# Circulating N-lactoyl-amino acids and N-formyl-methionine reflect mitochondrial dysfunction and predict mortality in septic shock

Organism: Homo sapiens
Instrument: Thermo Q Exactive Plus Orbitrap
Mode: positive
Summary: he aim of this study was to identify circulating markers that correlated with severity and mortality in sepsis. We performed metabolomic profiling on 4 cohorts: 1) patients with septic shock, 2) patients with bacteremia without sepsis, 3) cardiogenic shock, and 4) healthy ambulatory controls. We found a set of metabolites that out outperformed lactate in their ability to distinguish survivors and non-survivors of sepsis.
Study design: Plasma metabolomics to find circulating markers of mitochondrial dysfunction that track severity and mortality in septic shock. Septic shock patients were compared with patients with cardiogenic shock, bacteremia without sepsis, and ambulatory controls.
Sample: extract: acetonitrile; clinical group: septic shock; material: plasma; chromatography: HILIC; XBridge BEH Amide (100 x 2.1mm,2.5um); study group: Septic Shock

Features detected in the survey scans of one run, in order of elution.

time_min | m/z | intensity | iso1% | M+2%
2.96 | 263.103 | 6.7e4 | - | -
2.96 | 245.092 | 6.2e4 | - | -
2.98 | 195.077 | 3.9e5 | 9 | 24
2.98 | 409.147 | 2.9e5 | 21 | -
2.98 | 215.070 | 2.6e5 | - | -
2.98 | 193.122 | 1.7e5 | 16 | -
2.98 | 369.154 | 1.2e5 | 20 | -
2.98 | 143.082 | 1.0e5 | - | -
2.98 | 141.139 | 8.5e4 | - | -
2.98 | 387.165 | 7.6e4 | - | -
2.98 | 210.114 | 7.1e4 | - | -
2.98 | 315.134 | 6.6e4 | - | -
2.98 | 187.108 | 5.3e4 | - | -
3.00 | 154.061 | 1.3e6 | 6 | -
3.00 | 286.104 | 9.7e5 | 12 | -
3.00 | 324.059 | 6.5e5 | 12 | 6
3.00 | 112.051 | 3.9e5 | - | -
3.00 | 185.092 | 1.6e5 | - | -
3.02 | 283.104 | 1.4e6 | 11 | -
3.02 | 321.060 | 9.3e5 | 11 | 7
3.02 | 137.071 | 6.2e5 | 8 | -
3.02 | 583.255 | 6.1e5 | 37 | 7
3.02 | 202.180 | 5.2e5 | 11 | -
3.02 | 120.044 | 3.8e5 | 8 | -
3.02 | 136.062 | 2.9e5 | - | -
3.02 | 587.182 | 1.3e5 | - | -
3.02 | 145.076 | 1.0e5 | - | -
3.02 | 836.899 | 7.0e4 | - | -
3.02 | 590.182 | 6.8e4 | - | -
3.02 | 173.043 | 6.4e4 | - | -
3.02 | 294.150 | 5.8e4 | - | -
3.02 | 288.088 | 5.8e4 | - | -
3.02 | 265.116 | 5.4e4 | - | -
3.04 | 246.109 | 4.7e5 | 9 | -
3.04 | 341.157 | 4.2e5 | 14 | -
3.04 | 308.185 | 2.2e5 | 19 | -
3.04 | 100.112 | 1.6e5 | - | -
3.04 | 202.086 | 1.4e5 | 20 | -
3.06 | 407.131 | 1.3e6 | 20 | -
3.06 | 122.081 | 6.0e5 | 5 | -
